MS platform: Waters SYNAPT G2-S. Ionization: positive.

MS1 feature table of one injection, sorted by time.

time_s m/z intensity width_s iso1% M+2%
784 819.950 4.4e2 15 - -
784 680.926 4.4e2 15 - -
784 797.937 4.3e2 11 - -
784 659.416 3.7e2 28 - -
784 724.955 3.1e2 24 - -
784 555.949 3.1e2 42 85 -
784 746.963 2.7e2 31 - -
784 369.297 1.8e2 24 - -
784 126.066 1.5e2 128 - -
787 778.400 1.4e3 20 59 -
787 705.419 8.9e2 20 62 -
787 661.394 6.8e2 23 - -
787 639.386 6.4e2 23 - -
787 786.388 6.1e2 28 87 -
787 247.167 5.8e2 67 - -
787 764.376 4.9e2 44 - -
787 637.404 3.3e2 15 - -
787 245.137 3.0e2 23 - -
787 754.409 2.5e2 20 - -
787 313.161 2.4e2 36 - -
787 786.375 2.2e2 31 - -
790 756.387 1.4e3 20 46 -
790 690.349 1.3e3 15 69 -
790 734.375 1.3e3 20 61 -
790 712.362 9.6e2 23 96 -
790 668.337 8.4e2 23 - -
790 617.364 7.3e2 16 47 -
790 331.208 7.2e2 20 - -
790 165.114 7.0e2 129 - -
790 595.353 5.7e2 16 - -
790 243.120 5.4e2 15 - -
790 125.091 5.3e2 59 - -
790 720.351 4.9e2 16 - -
790 216.127 4.2e2 60 - -
790 337.104 4.0e2 52 - -
790 375.214 3.3e2 28 - -
790 249.146 2.0e2 24 - -
795 230.141 2.9e3 20 16 -
795 273.167 2.1e3 263 - -
795 122.097 1.8e3 247 - -
